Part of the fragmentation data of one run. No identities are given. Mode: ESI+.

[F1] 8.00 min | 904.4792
{"mass_to_charge": [104.104,146.981,184.068,232.133,257.119,265.226,266.983,287.004,287.020,288.972,291.990,303.990,305.981,306.037,306.984,307.993,319.193,399.044,441.217,498.223,516.253,547.155,579.266,626.250,635.474,843.915,902.486,904.490],
 "ab": [3.3,9.9,3.3,5.0,3.6,3.6,3.7,3.7,3.8,5.2,3.2,7.4,100.0,6.2,20.6,6.0,3.5,3.9,3.7,3.2,4.1,3.2,3.4,3.6,3.4,5.1,3.8,13.7]}

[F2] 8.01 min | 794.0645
{"mass_to_charge": [125.000,146.979,184.072,185.078,185.114,186.077,222.019,279.226,307.082,325.041,342.291,349.178,387.182,481.276,518.317,524.294,578.513,599.503,600.476,621.488,623.491,625.514,739.604,745.479,746.467,780.560,782.567,783.591],
 "ab": [5.2,14.9,100.0,13.9,3.2,3.2,3.2,2.8,2.7,3.7,3.8,2.9,2.8,2.8,2.7,2.7,3.4,4.1,3.6,8.8,3.3,4.0,2.9,16.3,5.5,3.5,14.7,5.9]}

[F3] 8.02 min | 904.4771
{"mass_to_charge": [120.967,146.090,154.009,199.101,261.067,275.162,303.985,305.923,305.981,306.980,307.985,310.045,324.030,324.987,367.127,431.109,452.117,465.249,483.235,599.804,600.503,626.245,732.527,740.339,802.552,804.550,896.526,904.465],
 "ab": [5.5,4.3,4.7,4.7,5.8,5.6,5.9,6.4,100.0,22.0,6.9,6.2,4.3,4.2,4.4,4.2,4.7,5.0,4.6,5.1,5.0,12.6,4.3,5.3,4.4,4.3,4.3,32.7]}

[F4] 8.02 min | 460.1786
{"mass_to_charge": [103.055,105.068,133.100,179.992,181.100,208.086,209.094,209.132,222.105,235.111,237.127,237.178,238.133,250.086,278.163,279.170,281.229,293.189,294.186,300.051,356.113,357.115,358.109,389.091,404.129,405.075,431.228,457.286],
 "ab": [10.2,14.6,6.5,6.7,8.9,8.7,11.0,48.5,9.7,13.1,100.0,10.6,5.5,7.0,6.5,8.6,6.0,10.1,9.6,6.1,8.0,12.9,10.6,5.7,5.8,10.4,6.2,5.9]}

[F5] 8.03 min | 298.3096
{"mass_to_charge": [102.088,112.106,130.122,131.150,144.133,149.129,201.202,214.215,243.092,252.169,254.297,257.247,270.197,298.308],
 "ab": [4.4,6.3,7.2,2.1,11.4,4.8,4.6,4.7,7.4,4.7,5.9,5.7,7.8,100.0]}

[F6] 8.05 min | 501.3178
{"mass_to_charge": [133.100,155.070,198.090,199.119,244.082,247.177,339.275,345.118,438.447,441.796,486.350,498.286,498.329,499.259,501.322],
 "ab": [3.5,3.7,3.3,2.7,3.7,2.8,4.0,1.9,2.6,2.5,3.4,3.5,2.5,4.0,100.0]}

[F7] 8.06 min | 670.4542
{"mass_to_charge": [157.100,159.068,175.143,186.130,194.119,215.145,275.100,295.195,313.270,331.207,337.290,340.172,371.254,372.180,373.249,389.236,398.371,434.299,447.292,485.262,503.163,563.374,575.508,575.719,622.029,622.087,623.096,670.457],
 "ab": [3.1,3.4,6.4,3.0,2.7,3.2,2.8,2.7,2.6,2.8,3.8,3.6,3.6,3.9,3.1,2.5,2.8,2.6,7.1,2.0,2.9,3.2,5.0,2.1,16.3,4.2,3.7,100.0]}

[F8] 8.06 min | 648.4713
{"mass_to_charge": [108.077,115.076,117.091,157.125,177.155,182.082,233.175,251.189,259.091,277.214,291.222,299.166,303.239,309.211,341.733,397.759,484.351,508.400,568.246,568.424,586.406,590.351,590.401,591.395,604.817,645.463,646.005,646.416],
 "ab": [32.8,72.4,39.8,60.8,26.8,18.5,52.6,43.8,33.1,24.9,30.4,26.1,22.8,17.0,23.7,30.1,41.9,17.6,17.9,31.0,16.7,19.5,63.5,21.3,30.1,18.8,21.6,100.0]}

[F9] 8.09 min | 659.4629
{"mass_to_charge": [117.087,184.071,235.232,255.153,313.196,331.208,365.294,382.175,389.249,397.176,447.292,448.299,489.242,503.314,504.282,505.331,506.347,531.381,561.339,561.374,563.375,564.377,619.399,621.415,656.427,656.469,657.362,659.453],
 "ab": [38.6,22.3,18.0,22.7,36.8,23.9,15.3,20.0,83.0,25.6,44.8,23.9,18.8,18.4,15.5,100.0,23.3,16.6,19.0,17.2,61.6,19.2,36.4,40.1,14.9,17.0,15.5,27.6]}

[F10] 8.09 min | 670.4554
{"mass_to_charge": [115.075,117.092,149.121,183.079,186.124,219.145,231.108,242.070,264.204,289.196,291.221,313.300,337.202,363.266,389.253,389.335,404.342,439.793,447.296,505.325,548.283,569.420,575.500,576.503,622.038,623.028,668.452,670.459],
 "ab": [3.8,4.6,3.5,2.9,4.1,4.4,4.3,2.9,4.4,3.3,3.2,2.8,3.0,4.3,6.7,3.6,2.9,3.0,3.4,6.6,3.1,2.8,3.4,6.0,9.5,4.2,2.9,100.0]}

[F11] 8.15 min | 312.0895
{"mass_to_charge": [148.080,156.085,161.094,165.975,166.984,167.994,168.996,169.987,188.145,198.960,199.017,199.163,199.966,200.965,201.963,223.115,225.101,227.117,227.173,268.260,270.272,271.169,280.154,281.127,293.227,310.180,310.271,310.309],
 "ab": [3.2,3.9,5.4,16.6,31.9,100.0,19.5,8.7,2.4,5.3,5.4,5.6,20.4,3.4,11.5,3.5,4.7,4.6,4.0,2.4,3.4,3.0,3.1,3.7,2.1,4.5,4.8,63.6]}

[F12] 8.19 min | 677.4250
{"mass_to_charge": [184.070,211.093,248.128,249.151,257.103,265.145,266.145,270.276,275.131,292.160,293.105,293.134,352.722,390.225,393.148,445.246,445.382,446.262,505.290,506.280,557.264,565.299,566.306,617.397,661.378,674.452,675.095,677.425],
 "ab": [5.0,5.5,5.5,5.5,5.9,21.4,11.8,7.4,8.2,8.3,4.7,9.4,6.3,5.3,4.7,4.7,8.0,5.9,7.2,5.2,6.1,7.2,5.0,10.6,4.9,5.6,5.8,100.0]}

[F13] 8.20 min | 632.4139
{"mass_to_charge": [95.084,161.094,171.085,211.101,212.068,216.148,234.145,246.143,260.134,263.097,263.147,267.137,278.141,280.157,293.167,294.177,302.223,308.136,323.115,329.108,393.096,458.262,516.323,520.292,572.398,573.399,630.403,632.418],
 "ab": [6.8,6.8,8.8,13.4,8.9,6.8,15.3,6.7,11.1,6.1,6.1,6.8,7.8,6.1,6.4,7.5,8.0,7.2,6.2,6.2,8.2,7.6,7.7,14.9,25.9,16.6,8.6,100.0]}

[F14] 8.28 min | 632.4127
{"mass_to_charge": [95.087,104.073,167.066,205.120,208.032,220.135,223.058,247.113,248.128,266.138,286.011,287.004,293.169,293.218,307.142,308.145,309.156,311.125,321.195,393.217,442.332,485.329,490.325,492.326,506.212,570.377,630.398,630.438],
 "ab": [25.0,32.6,24.2,21.1,23.4,20.6,37.8,21.4,43.3,52.6,21.1,21.6,100.0,31.0,26.6,61.2,20.6,24.5,20.8,22.4,25.3,20.6,27.9,20.0,19.5,27.9,30.7,30.0]}

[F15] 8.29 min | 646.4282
{"mass_to_charge": [139.114,165.091,179.072,207.134,216.105,234.149,234.242,234.733,235.152,236.158,262.144,263.145,280.154,281.156,282.157,297.296,298.170,350.279,362.153,474.280,533.289,534.298,580.383,586.404,587.404,590.711,644.427,646.427],
 "ab": [1.9,2.5,1.9,3.4,2.0,13.6,2.4,2.2,2.8,2.5,15.8,1.9,15.6,2.6,2.0,1.8,2.2,1.9,4.6,12.5,1.9,9.7,2.4,16.6,8.3,2.7,3.6,100.0]}

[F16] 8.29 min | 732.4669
{"mass_to_charge": [156.184,171.127,184.071,185.074,212.154,233.148,245.229,260.157,262.166,306.170,306.275,307.272,340.187,370.182,441.273,468.338,500.306,517.224,560.319,560.414,589.557,590.554,594.425,671.452,672.444,673.455,730.412,732.466],
 "ab": [6.4,6.1,83.0,8.1,6.5,6.2,6.3,7.6,6.9,26.2,9.1,6.4,9.3,6.4,6.0,10.2,7.1,6.7,10.7,7.4,37.9,19.6,5.9,6.2,20.3,6.7,6.6,100.0]}

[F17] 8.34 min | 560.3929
{"mass_to_charge": [108.079,151.136,153.088,177.083,181.088,181.120,193.122,207.138,209.131,234.123,236.126,295.181,306.177,317.164,327.233,334.122,336.138,423.174,446.244,447.246,448.261,449.276,451.229,498.341,515.318,558.383,558.496,560.387],
 "ab": [8.4,7.0,15.8,9.7,11.6,11.7,10.9,10.3,7.6,11.9,10.9,9.4,8.0,6.9,7.3,17.7,34.0,7.6,27.7,22.3,31.4,18.8,10.1,12.5,7.8,19.2,7.0,100.0]}

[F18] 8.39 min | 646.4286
{"mass_to_charge": [108.048,111.095,149.057,165.019,171.116,190.998,204.136,205.120,216.139,234.153,235.149,244.131,262.149,278.147,280.155,298.173,308.142,414.263,474.286,526.375,534.305,535.315,586.405,587.418,588.408,643.456,644.406,646.428],
 "ab": [4.7,4.2,4.1,4.5,5.1,4.1,4.1,4.3,7.8,13.6,5.5,12.9,8.2,4.9,23.6,7.1,5.2,10.8,22.2,8.7,9.1,4.9,33.2,11.6,4.5,5.2,5.8,100.0]}

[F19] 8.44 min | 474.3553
{"mass_to_charge": [141.054,152.095,160.116,162.918,163.109,228.995,233.086,243.207,250.099,251.090,252.111,284.090,321.174,360.207,362.137,362.163,362.231,363.230,366.191,413.254,418.355,457.339,471.327,474.352],
 "ab": [1.8,1.3,1.7,2.2,1.9,1.5,1.7,2.1,6.4,1.8,1.7,1.7,1.6,1.6,1.3,0.9,20.8,7.2,1.4,2.3,1.8,1.4,1.6,100.0]}

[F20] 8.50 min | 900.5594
{"mass_to_charge": [102.093,109.101,152.065,173.042,175.147,179.139,188.090,208.101,220.033,263.237,265.988,268.010,286.071,303.996,304.072,305.976,323.077,467.330,527.193,536.219,557.250,575.506,586.255,597.488,598.432,598.489,599.499,816.510],
 "ab": [4.1,8.3,4.3,4.3,4.1,4.0,15.4,4.1,15.8,5.3,4.8,4.8,10.2,6.1,9.7,27.4,4.4,4.3,4.5,4.0,4.0,4.4,4.4,100.0,4.1,30.7,21.3,11.0]}

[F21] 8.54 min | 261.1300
{"mass_to_charge": [228.909,261.128],
 "ab": [11.7,100.0]}

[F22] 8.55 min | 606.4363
{"mass_to_charge": [149.099,177.088,189.127,217.122,217.157,219.133,233.138,235.131,248.166,258.149,259.159,276.158,281.154,294.160,295.207,322.167,336.181,337.184,356.114,364.172,434.290,435.295,436.297,448.299,449.307,494.302,560.453,606.436],
 "ab": [7.5,12.0,23.4,67.3,13.7,9.9,7.5,52.3,6.4,57.3,6.5,100.0,13.2,11.5,49.9,43.3,42.0,7.8,11.2,26.0,43.7,19.5,8.7,11.1,6.6,9.5,6.7,26.7]}

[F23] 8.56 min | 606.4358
{"mass_to_charge": [173.127,177.090,189.127,190.124,217.123,217.160,235.132,236.144,245.117,257.227,258.151,276.159,277.163,294.172,295.201,304.163,322.164,324.166,336.185,338.177,356.119,364.181,365.177,382.186,434.286,435.292,494.309,606.439],
 "ab": [8.2,10.6,14.6,11.9,37.7,8.5,24.6,6.8,8.5,6.8,60.5,100.0,16.4,11.5,16.4,6.0,51.4,6.2,35.3,5.3,6.0,27.9,5.6,7.6,36.9,12.1,12.5,17.1]}

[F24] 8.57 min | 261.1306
{"mass_to_charge": [115.960,130.054,156.069,179.107,192.115,244.148,259.178,261.131],
 "ab": [12.5,8.6,11.3,9.3,12.8,7.7,9.3,100.0]}

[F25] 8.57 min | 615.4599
{"mass_to_charge": [125.082,126.081,195.100,202.137,249.158,253.193,257.226,295.211,296.177,297.209,303.199,313.275,319.217,335.220,335.305,336.230,345.011,358.101,411.370,422.219,424.270,445.070,464.228,535.324,612.898,613.299,613.460,615.456],
 "ab": [7.6,8.4,47.2,7.7,9.2,7.6,7.6,10.6,6.2,6.9,9.8,6.2,6.1,100.0,11.3,18.5,7.0,7.9,7.9,5.4,7.8,5.6,6.3,10.4,6.2,7.8,6.8,36.4]}

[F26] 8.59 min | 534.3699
{"mass_to_charge": [192.979,199.055,211.075,249.097,265.053,282.286,285.044,295.218,318.807,321.126,322.128,322.162,337.231,355.804,361.187,365.159,377.139,377.187,378.191,379.196,433.252,434.249,453.783,489.308,490.317,531.212,531.505,532.379],
 "ab": [9.6,5.2,7.7,5.3,12.3,5.3,5.6,5.4,5.0,43.8,18.7,5.1,7.0,5.0,5.2,4.8,11.9,100.0,35.1,5.4,27.8,19.1,12.0,10.0,20.9,6.1,4.8,5.8]}

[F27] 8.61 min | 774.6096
{"mass_to_charge": [95.087,108.080,111.115,119.082,135.119,149.132,184.072,185.076,205.189,259.243,276.265,277.259,279.253,282.282,283.278,294.277,295.278,300.290,312.290,327.294,546.533,558.516,575.503,576.532,577.539,589.511,594.541,595.546],
 "ab": [3.6,3.3,3.4,3.4,6.0,4.6,100.0,8.4,4.4,16.6,32.4,12.0,3.3,14.4,3.5,29.2,3.7,20.2,9.1,3.4,3.7,10.0,11.6,12.9,11.5,4.8,15.0,9.6]}

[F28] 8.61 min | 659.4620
{"mass_to_charge": [124.067,191.097,223.155,234.098,239.090,251.139,268.124,269.151,279.157,292.156,306.208,322.211,328.145,333.155,336.271,389.225,417.199,417.278,487.328,488.325,547.348,577.450,592.834,599.440,600.446,600.481,656.418,659.458],
 "ab": [4.3,4.8,6.4,4.0,6.0,7.8,5.1,7.1,6.1,4.7,7.8,4.3,4.2,8.1,4.9,5.4,5.5,17.3,4.3,4.7,7.3,5.5,6.7,26.2,5.9,5.9,4.3,100.0]}

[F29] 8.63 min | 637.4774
{"mass_to_charge": [171.114,173.132,177.127,197.099,205.130,206.120,223.144,251.138,252.132,269.146,311.154,329.171,335.193,339.111,353.208,354.218,363.258,381.276,382.286,395.298,423.283,424.299,465.331,525.349,553.356,553.424,577.457,579.459],
 "ab": [20.9,24.3,20.1,21.5,28.4,26.1,100.0,31.8,33.2,97.0,30.6,36.8,33.6,21.5,24.5,26.0,25.0,61.6,45.1,21.5,95.6,32.4,46.1,21.5,20.5,28.2,50.1,26.4]}

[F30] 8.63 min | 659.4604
{"mass_to_charge": [164.158,195.114,212.140,221.080,223.142,238.080,269.154,290.135,303.183,313.184,334.126,335.206,336.209,353.203,357.258,381.273,391.203,417.277,443.321,444.333,445.266,465.330,547.336,548.341,563.484,599.440,619.422,659.460],
 "ab": [5.6,5.8,5.6,10.5,10.0,5.5,8.7,5.5,5.8,5.1,19.7,8.9,5.0,6.2,7.3,14.5,5.3,11.0,6.2,4.9,5.5,15.7,10.1,8.2,5.3,19.2,5.6,100.0]}

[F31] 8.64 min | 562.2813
{"mass_to_charge": [189.125,191.144,227.105,231.172,233.151,247.204,248.207,316.084,339.232,356.111,357.117,395.294,506.221,562.280],
 "ab": [8.3,3.0,2.9,2.2,8.3,100.0,22.3,5.1,3.0,9.9,2.9,8.6,4.2,24.3]}

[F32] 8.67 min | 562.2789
{"mass_to_charge": [135.116,163.128,170.000,189.126,192.126,219.064,231.182,233.154,233.184,244.205,247.205,248.137,248.208,251.069,281.290,299.317,300.044,301.050,305.185,316.076,325.274,339.235,356.114,377.187,395.295,461.332,506.226,508.240],
 "ab": [2.9,3.2,3.9,10.8,4.1,3.3,2.9,6.9,3.7,3.9,100.0,3.8,19.6,4.2,3.6,3.0,2.9,3.1,3.4,2.9,3.3,4.4,5.2,4.0,4.9,3.7,3.0,3.7]}

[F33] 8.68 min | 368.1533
{"mass_to_charge": [124.119,165.976,166.953,166.984,167.041,167.987,179.050,199.966,200.969,201.966,202.957,208.193,227.067,284.296,285.291],
 "ab": [2.3,30.1,5.5,16.7,2.9,3.7,2.0,100.0,8.2,8.6,2.3,2.0,2.1,7.1,3.6]}

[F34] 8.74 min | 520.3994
{"mass_to_charge": [121.104,149.093,163.067,163.111,173.095,181.124,182.121,188.105,190.123,191.069,191.107,208.129,209.119,232.133,250.144,251.117,251.147,252.142,278.136,279.137,296.147,297.151,305.171,362.263,408.275,409.274,490.688,520.398],
 "ab": [2.7,7.3,2.4,6.2,3.5,4.6,2.7,2.2,18.5,2.1,13.1,5.2,12.5,10.7,100.0,2.3,12.2,3.3,21.7,2.5,19.7,4.5,2.3,2.7,18.8,3.3,2.6,33.3]}

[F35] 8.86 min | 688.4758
{"mass_to_charge": [195.066,234.150,244.135,246.133,258.148,259.168,263.148,306.131,308.150,309.149,344.179,355.071,513.365,514.313,515.315,516.327,517.344,520.315,575.340,576.360,589.509,626.442,628.458,629.447,630.455,632.442,686.454,688.475],
 "ab": [2.3,2.7,2.2,2.5,2.4,2.4,2.6,2.8,6.8,7.1,3.3,2.6,2.3,2.3,3.9,12.0,3.7,3.6,2.2,5.2,2.6,4.6,10.3,5.7,2.5,2.5,7.5,100.0]}

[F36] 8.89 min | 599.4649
{"mass_to_charge": [123.123,133.088,162.129,190.126,192.140,192.198,193.109,209.120,218.117,232.102,233.103,236.132,246.112,264.122,265.120,279.150,301.204,313.206,319.226,320.224,376.173,378.190,403.060,470.287,488.290,490.318,597.443,599.461],
 "ab": [5.4,5.0,3.1,5.5,6.8,4.4,3.1,3.4,4.2,3.3,5.3,6.3,3.2,13.5,7.8,4.8,3.9,3.4,25.6,3.9,3.4,4.9,3.0,4.3,7.3,13.6,3.3,100.0]}

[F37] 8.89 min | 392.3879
{"mass_to_charge": [97.058,97.103,100.061,100.073,111.085,121.105,129.130,159.116,169.995,171.978,197.136,199.973,209.139,211.148,224.174,224.207,226.208,227.144,236.147,251.192,253.247,275.270,310.213,310.307,332.226,364.245,390.385,392.385],
 "ab": [12.0,22.5,18.4,12.0,16.5,12.8,11.6,23.7,12.6,18.4,21.3,17.5,29.1,12.3,11.3,13.2,17.5,16.3,14.7,23.2,13.5,18.9,16.6,20.1,16.1,11.8,12.8,100.0]}

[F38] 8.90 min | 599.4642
{"mass_to_charge": [123.117,125.081,135.114,162.061,163.112,184.059,190.150,191.126,192.138,218.118,236.123,264.122,265.124,319.222,320.226,360.189,378.179,381.982,413.330,416.162,454.342,488.297,490.260,490.313,546.562,564.494,596.395,599.464],
 "ab": [3.1,3.0,3.1,2.5,8.3,3.3,3.6,3.8,8.2,5.7,5.6,10.4,11.1,36.1,7.3,2.9,2.7,2.8,3.1,3.6,3.3,8.8,2.6,12.1,2.6,2.6,2.6,100.0]}

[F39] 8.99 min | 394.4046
{"mass_to_charge": [97.100,102.091,106.080,130.153,145.099,156.093,167.992,168.996,169.989,173.085,189.158,199.971,201.128,210.129,222.220,223.150,276.107,279.206,293.287,312.322,313.327,339.100,363.267,365.278,377.329,382.187,392.211,394.400],
 "ab": [6.7,4.5,10.5,5.5,4.2,8.2,23.5,6.4,5.9,6.7,7.3,15.0,3.8,5.6,6.0,5.6,8.7,6.0,5.2,100.0,24.6,10.1,5.4,4.3,3.6,7.0,6.5,60.6]}

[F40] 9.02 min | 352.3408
{"mass_to_charge": [115.101,143.123,161.114,184.003,203.074,206.049,206.074,206.105,221.906,226.938,232.245,249.141,270.163,270.287,295.051,309.024,349.172,349.305,350.270],
 "ab": [44.7,73.7,72.8,56.1,60.5,61.4,36.0,28.1,78.0,46.5,46.5,84.2,45.6,52.6,68.4,57.0,100.0,59.6,49.1]}

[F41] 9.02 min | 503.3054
{"mass_to_charge": [99.077,112.073,135.073,151.140,189.065,233.987,251.038,252.037,260.123,265.869,340.303,341.220,362.039,365.171,367.150,377.152,378.151,390.243,391.251,409.358,420.271,432.210,439.805,457.245,487.330],
 "ab": [12.4,24.8,27.6,10.1,9.0,9.4,100.0,12.0,11.5,5.7,12.9,7.4,13.3,11.2,4.8,6.5,9.6,36.8,12.9,7.8,9.6,7.8,10.3,9.4,6.4]}

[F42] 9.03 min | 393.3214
{"mass_to_charge": [95.076,98.105,155.067,166.944,166.989,183.111,185.114,197.121,200.948,211.059,214.127,215.099,224.115,224.149,225.065,227.087,227.157,241.135,242.143,253.127,253.169,254.125,268.116,268.179,269.145,269.185,312.165,312.303],
 "ab": [10.7,13.7,13.6,10.4,11.6,26.1,11.6,18.1,10.7,10.5,13.1,10.4,16.8,11.8,10.5,10.5,14.4,12.5,11.3,15.8,17.1,15.0,29.4,100.0,17.1,22.3,10.0,12.5]}

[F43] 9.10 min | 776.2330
{"mass_to_charge": [102.056,184.072,209.013,224.068,281.050,285.003,297.088,299.059,300.071,355.072,356.070,357.068,359.023,364.272,371.100,372.110,415.037,429.093,430.090,431.078,507.299,575.506,576.518,577.503,590.506,603.509,719.523,774.619],
 "ab": [14.4,77.1,10.6,17.1,38.1,10.4,15.0,19.1,10.9,100.0,25.7,23.1,11.7,13.9,17.5,19.8,14.4,14.7,13.9,10.5,10.6,39.8,21.8,12.3,16.0,10.6,21.8,12.1]}

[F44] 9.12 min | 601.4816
{"mass_to_charge": [112.908,119.086,131.076,164.984,173.092,197.011,207.144,211.250,264.240,286.974,290.014,295.187,303.228,310.068,316.226,317.206,321.235,322.246,349.254,488.307,488.366,527.348,534.447,548.478,586.080,597.399,599.452,601.477],
 "ab": [4.3,4.8,4.3,4.0,4.3,3.9,3.2,6.9,4.3,4.1,6.8,4.1,8.5,3.3,4.2,3.8,13.0,9.9,3.8,4.6,3.8,3.2,4.6,3.6,4.7,5.8,3.3,100.0]}

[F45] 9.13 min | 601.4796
{"mass_to_charge": [110.106,122.106,135.072,172.110,190.905,192.996,214.022,229.006,233.228,255.217,257.234,264.131,303.243,317.198,321.209,321.244,376.250,384.256,400.188,409.213,431.340,447.264,504.495,559.014,599.294,599.462,599.491,601.481],
 "ab": [6.0,5.0,5.8,5.2,3.6,3.9,5.1,4.5,4.2,3.8,5.9,3.9,4.4,3.7,5.2,17.5,8.1,4.1,3.4,4.7,5.0,5.2,3.4,5.5,3.6,10.8,9.5,100.0]}

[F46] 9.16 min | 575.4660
{"mass_to_charge": [97.103,109.102,123.079,128.052,135.030,161.018,161.125,177.159,189.113,190.914,215.184,241.084,245.226,279.228,295.185,303.303,310.317,319.223,349.110,411.177,434.338,442.000,449.415,475.691,477.437,541.306,573.039,575.466],
 "ab": [13.1,7.5,8.1,5.2,6.4,12.1,10.2,7.6,5.3,6.3,4.6,9.7,8.8,4.6,5.2,6.8,7.8,28.1,4.9,7.3,7.9,5.5,6.7,4.8,5.7,6.1,5.4,100.0]}

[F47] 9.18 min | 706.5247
{"mass_to_charge": [97.063,109.061,128.057,155.114,177.086,184.071,207.134,265.206,269.109,306.135,316.116,324.142,327.075,333.172,334.136,418.264,447.255,453.218,482.180,482.279,483.281,484.260,485.265,594.393,595.405,596.401,661.520,706.524],
 "ab": [10.4,10.0,10.4,10.6,16.4,30.2,12.3,9.4,12.6,11.3,10.3,9.6,17.1,10.3,12.7,12.0,10.5,11.0,9.7,28.0,14.2,9.7,9.6,55.0,10.6,14.6,9.5,100.0]}

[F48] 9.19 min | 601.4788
{"mass_to_charge": [139.115,149.147,169.027,177.092,177.976,193.122,203.185,209.115,257.227,258.226,267.095,272.022,272.065,305.289,312.145,314.273,316.268,319.227,320.242,321.238,322.246,323.255,358.017,363.092,411.377,426.996,456.396,601.481],
 "ab": [4.8,5.0,5.9,4.6,4.4,6.1,3.5,4.8,4.9,7.3,7.2,3.8,4.0,5.1,4.5,3.5,3.8,5.2,5.7,21.7,6.9,4.8,5.4,3.7,3.5,3.7,4.6,100.0]}

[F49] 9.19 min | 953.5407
{"mass_to_charge": [149.060,163.113,184.074,205.123,206.126,207.996,213.086,219.101,227.141,303.246,359.078,397.160,415.170,471.252,554.037,563.225,564.223,565.229,619.298,620.294,675.350,677.366,688.370,711.272,731.419,731.487,768.355,946.504],
 "ab": [21.9,22.5,18.3,16.2,8.6,9.4,9.2,11.8,9.7,9.2,9.8,9.7,11.2,11.6,8.6,100.0,53.3,9.5,41.1,24.8,52.0,17.8,11.3,12.2,59.4,13.2,17.1,8.8]}

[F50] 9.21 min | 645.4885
{"mass_to_charge": [109.066,173.126,177.087,178.088,190.119,193.116,227.106,245.110,249.150,265.175,266.171,266.195,281.212,286.140,304.148,308.158,309.202,310.204,332.213,337.236,353.268,360.221,364.371,378.228,406.221,536.347,597.485,643.522],
 "ab": [5.6,4.9,100.0,9.9,9.0,38.7,8.4,7.2,5.4,30.6,9.9,6.8,4.9,14.8,6.8,5.8,24.9,4.8,9.8,38.0,9.2,9.8,6.1,17.8,8.0,5.1,5.2,4.9]}

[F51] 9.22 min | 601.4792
{"mass_to_charge": [189.080,189.195,205.157,241.104,257.231,263.096,279.245,281.265,285.257,289.949,306.287,313.975,319.223,320.232,321.241,322.245,324.205,337.204,404.232,411.363,412.367,456.007,475.995,558.003,598.449,598.571,599.446,601.479],
 "ab": [3.5,3.9,4.3,4.1,6.3,4.1,3.5,3.9,5.9,3.6,6.5,3.9,16.8,4.6,9.4,3.9,3.6,6.0,4.0,20.3,9.3,4.3,3.8,6.7,5.1,3.6,7.3,100.0]}

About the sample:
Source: Trachymyrmex septentrionalis fungus garden (with Leucoagaricus fungus)
Acquired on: maXis
Extract: dichloromethane-methanol 2:1
Material: fungus garden
Method: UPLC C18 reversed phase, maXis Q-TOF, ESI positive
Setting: Georgia (colony collection site)
Latitude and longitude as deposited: 33.08 N, 81.77 W
Health: healthy
Dataset: Fungus-growing T. septentrionalis Gardens Extracts LC-MS/MS
